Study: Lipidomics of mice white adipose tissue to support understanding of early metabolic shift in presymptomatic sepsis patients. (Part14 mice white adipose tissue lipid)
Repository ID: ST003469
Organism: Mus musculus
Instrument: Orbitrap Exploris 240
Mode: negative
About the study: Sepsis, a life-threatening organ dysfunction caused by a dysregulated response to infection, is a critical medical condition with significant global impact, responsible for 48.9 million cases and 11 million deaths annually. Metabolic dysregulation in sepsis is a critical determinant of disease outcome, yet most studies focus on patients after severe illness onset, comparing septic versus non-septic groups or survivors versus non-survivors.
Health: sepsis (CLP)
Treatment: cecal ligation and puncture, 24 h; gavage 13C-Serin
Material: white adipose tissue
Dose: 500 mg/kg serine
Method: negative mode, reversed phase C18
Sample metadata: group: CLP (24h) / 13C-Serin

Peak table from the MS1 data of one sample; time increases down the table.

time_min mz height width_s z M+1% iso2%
10.28 1036.572 1.7e5 14 1 64 -
10.29 249.978 4.7e5 97 - - -
10.29 967.568 3.4e5 14 - - -
10.29 1089.506 3.0e5 14 - - -
10.30 231.932 1.7e5 17 - - -
10.30 890.549 1.6e5 13 - - -
10.31 950.522 2.6e5 14 1 50 -
10.31 346.018 1.8e5 24 - - -
10.31 977.530 1.7e5 14 - - -
10.32 957.120 2.6e5 11 1 46 21
10.33 1034.554 1.7e5 18 - - -
10.34 716.523 1.3e6 12 1 44 13
10.34 953.122 9.0e5 11 1 89 85
10.34 889.552 2.0e5 15 - - -
10.34 1097.527 1.7e5 17 - - -
10.35 751.458 1.1e6 10 1 47 13
10.35 857.610 5.5e5 13 - - -
10.35 1063.137 1.8e5 8 1 77 58
10.35 1061.140 1.5e5 8 - - -
10.37 678.499 3.0e5 9 - - -
10.38 770.382 2.8e5 10 1 48 50
10.38 723.463 1.5e5 8 - - -
10.39 679.496 1.2e6 8 1 41 -
10.39 856.606 9.3e5 13 - - -
10.39 747.484 4.7e5 7 1 38 12
10.39 935.111 3.8e5 12 - - -
10.40 1139.154 3.1e5 10 1 106 107
10.40 795.466 1.8e5 9 - - -
10.41 760.354 1.1e6 8 1 39 63
10.41 754.320 5.5e5 7 1 45 13
10.41 221.842 3.3e5 10 - - -
10.41 205.840 1.8e5 9 - - -
10.41 858.613 1.6e5 10 - - -
10.41 1062.139 1.5e5 8 - - -
10.42 1085.127 7.1e5 12 - - -
10.42 219.845 5.3e5 9 - - -
10.42 261.892 1.9e5 9 - - -
10.43 1087.127 8.6e5 13 1 56 -
10.43 1086.128 7.8e5 12 - - -
10.43 946.135 2.3e5 6 1 66 55
10.44 936.110 7.1e5 10 1 80 79
10.44 207.837 2.0e5 10 - - -
10.45 917.186 5.4e5 6 1 69 60
10.46 926.079 4.8e5 5 1 66 89
10.46 1006.123 4.5e5 6 - - -
10.46 996.081 4.4e5 7 1 71 85
10.46 932.107 4.1e5 7 1 94 77
10.46 922.077 3.7e5 5 1 92 104
10.46 988.045 3.0e5 5 1 75 43
10.46 977.157 2.6e5 5 1 67 -
10.46 986.047 2.4e5 5 1 75 -
10.47 736.528 2.5e5 10 1 48 -
10.49 1089.125 4.0e5 10 1 43 -
10.49 903.152 3.8e5 5 1 62 62
10.49 1023.202 2.9e5 10 1 59 -
10.49 1131.119 2.4e5 21 - - -
10.49 729.106 2.4e5 14 - - -
10.49 943.183 2.4e5 7 1 70 74
10.49 970.202 2.1e5 6 1 66 74
10.50 909.206 1.1e6 10 - - -
10.50 1007.123 3.6e5 6 1 100 60
10.50 911.205 3.4e5 12 - - -
10.50 1184.125 2.4e5 11 - - -
10.50 889.195 2.2e5 12 1 72 72
10.51 434.872 1.5e5 16 - - -
10.52 461.116 5.5e5 11 - - -
10.53 1100.213 1.0e6 17 1 48 -
10.53 1069.143 3.4e5 12 - - -
10.53 789.144 3.4e5 9 - - -
10.53 1072.144 2.7e5 12 - - -
10.53 729.177 2.4e5 13 - - -
10.53 1132.124 1.9e5 17 - - -
10.53 1141.227 1.7e5 16 - - -
10.54 819.156 1.2e6 12 1 53 29
10.54 910.206 6.1e5 11 - - -
10.54 727.107 4.8e5 13 - - -
10.54 728.108 4.3e5 10 - - -
10.54 203.074 3.4e5 13 - - -
10.54 507.121 2.9e5 12 - - -
10.54 1192.156 1.7e5 14 - - -
10.54 1194.156 1.6e5 16 - - -
10.55 907.207 1.2e6 12 1 92 -
10.55 1176.151 3.6e5 14 - - -
10.55 1153.129 2.2e5 16 - - -
10.55 1182.127 2.0e5 16 - - -
10.55 791.143 1.7e5 10 - - -
10.56 1174.151 3.3e5 15 - - -
10.56 462.116 2.3e5 13 - - -
10.56 951.143 1.8e5 12 - - -
10.56 731.176 1.7e5 13 - - -
10.56 743.182 1.6e5 3 - - -
10.56 912.204 1.6e5 10 - - -
10.57 241.056 1.3e6 9 - - -
10.57 224.027 1.3e6 9 1 12 -
10.57 1051.249 1.3e6 12 1 95 95
10.57 1129.175 5.2e5 16 - - -
10.57 1121.135 5.2e5 17 - - -
10.57 789.612 3.7e5 9 1 41 -
10.57 1079.171 3.5e5 11 1 94 -
10.57 1050.251 3.4e5 12 - - -
10.57 1082.171 2.8e5 8 1 81 -
10.57 912.468 1.9e5 9 - - -
10.57 1044.175 1.7e5 9 1 87 -
10.57 770.549 1.5e5 8 - - -
10.57 872.496 1.5e5 10 - - -
10.57 886.483 1.4e5 12 - - -
10.57 317.072 1.4e5 9 - - -
10.57 730.177 1.4e5 14 - - -
10.58 225.025 1.1e6 9 - - -
10.58 835.529 6.1e5 10 1 28 -
10.58 1167.121 4.9e5 15 - - -
10.58 1047.239 4.3e5 11 - - -
10.58 1026.107 3.2e5 8 - - -
10.58 1137.245 3.1e5 9 - - -
10.58 790.145 2.6e5 11 - - -
10.58 1130.112 2.5e5 19 - - -
10.58 804.197 2.3e5 12 - - -
10.58 1123.134 2.3e5 5 - - -
10.58 1151.128 1.9e5 18 - - -
10.58 898.504 1.9e5 8 - - -
10.58 1059.232 1.7e5 12 - - -
10.58 1109.178 1.6e5 13 1 95 -
10.59 203.087 8.4e5 11 - - -
10.59 902.513 4.0e5 9 1 55 -
10.59 1145.083 3.4e5 22 - - -
10.59 1070.144 3.2e5 12 - - -
10.59 1113.148 2.9e5 19 - - -
10.59 1026.440 2.8e5 8 1 68 -
10.59 1177.152 2.7e5 14 1 74 -
10.59 1145.199 2.7e5 11 1 95 75
10.59 1073.143 2.7e5 10 - - -
10.59 201.071 2.5e5 9 - - -
10.59 1154.130 2.2e5 11 1 114 -
10.59 1067.218 1.9e5 11 1 84 -
10.59 743.096 1.9e5 3 - - -
10.59 1094.441 1.8e5 7 - - -
10.59 1193.158 1.7e5 13 - - -
10.59 227.494 1.6e5 12 - - -
10.59 1123.179 1.6e5 14 - - -
10.59 850.499 1.5e5 9 - - -
10.61 1111.106 6.0e5 20 - - -
10.61 864.505 2.8e5 10 - - -
10.61 1032.469 2.0e5 10 - - -
10.61 1061.230 2.0e5 10 - - -
10.61 1138.144 1.7e5 17 - - -
10.61 1133.126 1.6e5 17 - - -
10.62 834.526 1.3e6 11 - - -
10.62 896.496 7.5e5 10 1 65 -
10.62 1164.123 5.9e5 16 1 84 106
10.62 964.483 4.6e5 9 1 49 -
10.62 1071.145 4.0e5 12 - - -
10.62 1138.241 3.3e5 12 1 105 -
10.62 1102.115 2.6e5 19 - - -
10.62 824.497 2.2e5 11 1 62 -
10.62 767.588 1.7e5 10 - - -
10.62 1148.200 1.5e5 6 - - -
10.63 1128.174 1.1e6 16 - - -
10.63 1120.136 1.0e6 18 - - -
10.63 1168.117 4.0e5 16 1 62 -
10.63 1175.152 3.9e5 14 - - -
10.63 390.095 2.7e5 10 - - -
10.63 1152.127 2.6e5 15 - - -
10.63 803.195 2.5e5 11 - - -
10.63 1048.239 2.4e5 11 - - -
10.63 1185.125 1.7e5 19 - - -
10.64 597.100 2.7e5 10 1 54 -
10.64 1102.211 2.0e5 16 - - -
10.64 1069.217 2.0e5 15 1 95 -
10.64 1150.125 1.4e5 12 - - -
10.64 952.144 1.4e5 9 - - -
10.65 880.519 1.7e5 5 - - -
10.65 1027.104 1.5e5 4 - - -
10.66 1140.080 2.8e5 24 - - -
10.66 1122.130 2.4e5 6 - - -
10.66 810.526 2.3e5 8 1 59 -
10.66 594.122 1.5e5 10 - - -
10.67 1142.084 6.1e5 20 1 76 76
10.67 1026.147 4.3e5 5 1 76 -
10.67 1112.149 3.5e5 11 - - -
10.67 1183.127 1.5e5 20 - - -
10.68 595.100 8.6e5 8 1 53 -
10.68 641.107 2.6e5 6 1 56 40
10.68 1129.112 2.3e5 12 - - -
10.68 1130.175 1.8e5 16 - - -
10.69 1103.117 2.1e5 20 - - -
10.70 1029.169 1.5e5 8 - - -
10.71 1141.082 2.9e5 23 - - -
10.72 792.553 5.4e5 11 1 52 24
10.72 878.135 1.6e5 19 - - -
10.72 1014.199 1.5e5 13 - - -
10.75 750.325 2.1e5 12 1 47 85
10.75 998.084 1.5e5 12 1 60 -
10.77 893.158 6.7e5 23 1 88 74
10.77 967.194 5.7e5 19 1 62 -
10.77 803.105 2.1e5 14 1 81 67
10.79 875.144 2.8e5 17 1 89 79
10.80 1138.064 3.6e5 7 1 78 -
10.80 1146.088 3.0e5 14 1 73 80
10.81 1136.064 2.6e5 7 1 96 -
10.82 341.049 2.1e5 14 - - -
